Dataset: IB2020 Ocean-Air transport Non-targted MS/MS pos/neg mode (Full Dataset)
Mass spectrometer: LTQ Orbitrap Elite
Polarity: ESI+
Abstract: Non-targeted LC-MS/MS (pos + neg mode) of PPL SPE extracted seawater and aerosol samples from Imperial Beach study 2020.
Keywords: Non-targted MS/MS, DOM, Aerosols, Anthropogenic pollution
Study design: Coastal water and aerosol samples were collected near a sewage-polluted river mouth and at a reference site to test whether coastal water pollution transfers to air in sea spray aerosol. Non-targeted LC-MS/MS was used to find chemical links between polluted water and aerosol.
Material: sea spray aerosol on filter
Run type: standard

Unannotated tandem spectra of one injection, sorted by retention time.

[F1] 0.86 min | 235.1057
# s [>30%]
151.039 235.106
# m [10-30%]
111.053
# w [<10%]
131.974 175.111 177.091 189.127 193.121 217.122

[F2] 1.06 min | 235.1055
# s [>30%]
151.039 235.106
# m [10-30%]
111.053
# w [<10%]
175.111 193.123 217.123

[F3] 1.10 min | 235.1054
# s [>30%]
151.038 235.105
# m [10-30%]
111.053
# w [<10%]
193.121 217.121 217.157

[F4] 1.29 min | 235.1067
# s [>30%]
151.038 235.106
# m [10-30%]
111.053
# w [<10%]
175.112 193.121 217.121

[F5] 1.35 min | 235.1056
# s [>30%]
151.039 235.105
# m [10-30%]
111.053
# w [<10%]
175.111 189.127 193.121 217.121

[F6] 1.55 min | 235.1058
# s [>30%]
151.039 235.107
# m [10-30%]
111.053
# w [<10%]
175.112 193.123 217.123 217.160

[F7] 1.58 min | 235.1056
# s [>30%]
151.039 235.107
# m [10-30%]
111.053
# w [<10%]
175.112 177.091 217.120

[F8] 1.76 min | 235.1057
# s [>30%]
151.039 235.107
# m [10-30%]
111.053
# w [<10%]
175.112 193.122 217.122

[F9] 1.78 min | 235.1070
# s [>30%]
151.039 235.105
# m [10-30%]
111.053
# w [<10%]
175.110 193.121 217.123

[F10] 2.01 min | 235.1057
# s [>30%]
151.039 235.105
# m [10-30%]
111.053
# w [<10%]
175.111 193.122 217.122

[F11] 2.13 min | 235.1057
# s [>30%]
151.039 235.107
# m [10-30%]
111.053
# w [<10%]
193.123 217.086 217.123

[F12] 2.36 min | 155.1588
# s [>30%]
121.098 155.159
# m [10-30%]
91.054 92.060
# w [<10%]
131.974

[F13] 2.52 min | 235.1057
# s [>30%]
151.038 235.104
# m [10-30%]
111.053
# w [<10%]
193.121 217.120

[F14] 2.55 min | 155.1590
# s [>30%]
121.098 155.159
# m [10-30%]
91.054 92.060

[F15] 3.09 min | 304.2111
# s [>30%]
182.117
# m [10-30%]
183.101
# w [<10%]
52.952 67.947 134.014 139.111 150.109 160.046 241.108 276.858 282.832 282.860

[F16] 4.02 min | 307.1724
# s [>30%]
185.136 307.173
# w [<10%]
186.139

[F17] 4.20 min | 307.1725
# s [>30%]
185.136 307.173
# w [<10%]
186.139

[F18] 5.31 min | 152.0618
# s [>30%]
152.062
# w [<10%]
103.054 127.054 145.065 146.068

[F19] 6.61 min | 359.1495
# s [>30%]
214.064 226.899 227.905 259.961 293.024 326.087
# m [10-30%]
166.115 181.002 182.008 195.048 260.968 294.031 359.148
# w [<10%]
98.983 133.053 134.059 161.985 179.996

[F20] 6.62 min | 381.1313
# s [>30%]
236.046 349.074 381.130
# m [10-30%]
254.057 263.933 296.995 307.151 317.018
# w [<10%]
123.041 193.083 203.989 321.164

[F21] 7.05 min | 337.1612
# s [>30%]
337.162
# m [10-30%]
123.041 163.073 223.094 263.162 275.198 277.139 279.157
# w [<10%]
102.031 123.081 165.053 165.089 177.089 193.084 256.013 277.179 279.120 319.190

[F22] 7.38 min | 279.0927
# s [>30%]
279.093
# w [<10%]
137.095 148.911 177.127 191.104 193.050 198.009 199.066 199.982 214.189 219.056 219.099 221.114 221.154 226.054 261.146 261.183 261.219

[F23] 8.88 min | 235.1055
# s [>30%]
151.039 235.105
# m [10-30%]
111.053
# w [<10%]
152.042

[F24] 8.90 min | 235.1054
# s [>30%]
151.039 235.106
# m [10-30%]
111.053

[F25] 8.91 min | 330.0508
# s [>30%]
307.035 325.045
# m [10-30%]
330.051

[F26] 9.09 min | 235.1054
# s [>30%]
151.039 235.105
# m [10-30%]
111.053

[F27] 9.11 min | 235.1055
# s [>30%]
151.039 235.105
# m [10-30%]
111.053

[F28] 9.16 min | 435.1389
# s [>30%]
407.117 412.123 430.133
# m [10-30%]
389.107 394.111 435.139
# w [<10%]
375.250

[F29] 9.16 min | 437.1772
# s [>30%]
334.166 414.122 432.133
# m [10-30%]
233.083 246.090 409.117
# w [<10%]
191.035 205.052 232.075 247.098 311.150 352.178 357.183 396.108

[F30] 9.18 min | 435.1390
# s [>30%]
407.117 412.123 430.133
# m [10-30%]
375.250 389.106 394.111 435.139
# w [<10%]
351.067 369.079

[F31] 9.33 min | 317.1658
# s [>30%]
154.108 172.081 317.167
# m [10-30%]
170.085
# w [<10%]
116.957 153.102 155.112 156.113 171.088 186.164 285.110

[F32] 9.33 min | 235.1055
# s [>30%]
151.039 235.106
# m [10-30%]
111.053

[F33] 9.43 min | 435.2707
# s [>30%]
347.292 373.307 375.251 377.268 387.117 407.120 417.303
# m [10-30%]
52.062 84.977 114.953 124.858 141.112 164.045 279.724 328.215 329.757 335.179 423.907

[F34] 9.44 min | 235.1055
# s [>30%]
151.039 235.106
# m [10-30%]
111.053

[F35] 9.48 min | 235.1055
# s [>30%]
151.039 235.106
# m [10-30%]
111.053

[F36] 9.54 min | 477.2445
# s [>30%]
477.243
# m [10-30%]
357.146 417.295
# w [<10%]
110.974 124.958 209.077 260.146 272.202 283.348 305.208 319.221 330.712 337.177 354.769 363.250 369.194 389.302 459.304

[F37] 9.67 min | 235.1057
# s [>30%]
151.039 235.106
# m [10-30%]
111.053

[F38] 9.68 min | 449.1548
# s [>30%]
421.133 426.139 444.149
# m [10-30%]
403.122 408.127 449.155
# w [<10%]
383.094

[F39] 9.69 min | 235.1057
# s [>30%]
151.039 235.106
# m [10-30%]
111.053

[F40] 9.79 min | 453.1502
# s [>30%]
220.055 221.062 234.070 248.085 313.019 369.082 425.129 448.145
# m [10-30%]
233.062 235.078 289.124 290.135 301.018 327.034 355.067 430.135 443.138 453.147

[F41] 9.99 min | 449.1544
# s [>30%]
133.064 403.121 421.133
# m [10-30%]
383.096 426.140 444.151
# w [<10%]
361.306 367.105 385.115 401.107 431.313

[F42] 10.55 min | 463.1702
# s [>30%]
435.148 440.153 458.165
# m [10-30%]
417.137 422.142 463.172
# w [<10%]
397.112

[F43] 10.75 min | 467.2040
# s [>30%]
198.964 311.089 355.079 467.203
# m [10-30%]
242.954
# w [<10%]
439.145

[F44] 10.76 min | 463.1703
# s [>30%]
417.138 435.148
# m [10-30%]
397.111 440.154 458.163
# w [<10%]
109.101 381.122

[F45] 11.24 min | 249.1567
# s [>30%]
249.157
# m [10-30%]
173.036

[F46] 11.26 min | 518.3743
# s [>30%]
361.191 417.254 518.367
# m [10-30%]
473.314
# w [<10%]
305.130

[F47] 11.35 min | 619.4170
# s [>30%]
619.421
# m [10-30%]
349.160 363.178 461.323 467.371 489.354
# w [<10%]
123.042 150.002 153.052 181.084 195.100 310.309 341.194 385.177 439.341 447.307 454.846 545.453

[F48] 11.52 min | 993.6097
# s [>30%]
993.608
# m [10-30%]
313.237 481.274 535.321 681.378
# w [<10%]
201.112 277.175 401.217 482.279 536.324 552.864 600.305 682.376 735.417 736.424 881.470 882.476 917.586

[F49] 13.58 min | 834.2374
# s [>30%]
167.055 239.094 299.061 300.060 301.058 355.069 356.069 357.066 359.026 361.025
# m [10-30%]
91.057 149.044 225.042 240.094 241.092 285.008 344.974 360.027

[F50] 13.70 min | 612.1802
# s [>30%]
91.057 239.095 299.061 355.068 356.070 357.067
# m [10-30%]
114.073 167.055 240.095 241.091 285.008 287.009 300.061 301.058 303.020 305.019 375.078 420.991

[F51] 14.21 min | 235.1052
# s [>30%]
151.038 235.106
# m [10-30%]
111.053
# w [<10%]
211.927 226.893

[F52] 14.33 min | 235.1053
# s [>30%]
151.038 235.106
# m [10-30%]
111.053

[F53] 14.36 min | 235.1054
# s [>30%]
151.038 235.105
# m [10-30%]
111.053

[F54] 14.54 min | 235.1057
# s [>30%]
151.039 235.106
# m [10-30%]
111.053

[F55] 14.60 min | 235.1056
# s [>30%]
151.038 235.106
# m [10-30%]
111.053

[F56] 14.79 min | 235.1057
# s [>30%]
151.039 235.106
# m [10-30%]
111.053

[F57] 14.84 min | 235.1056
# s [>30%]
151.038 235.106
# m [10-30%]
111.053

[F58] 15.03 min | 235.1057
# s [>30%]
151.038 235.105
# m [10-30%]
111.053

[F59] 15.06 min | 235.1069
# s [>30%]
151.038 235.105
# m [10-30%]
111.053

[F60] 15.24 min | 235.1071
# s [>30%]
151.038 235.106
# m [10-30%]
111.053
# w [<10%]
161.095 189.089 191.104 193.122 217.085

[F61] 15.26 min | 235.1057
# s [>30%]
151.038 235.106
# m [10-30%]
111.053
# w [<10%]
175.110 193.122 217.086 217.121
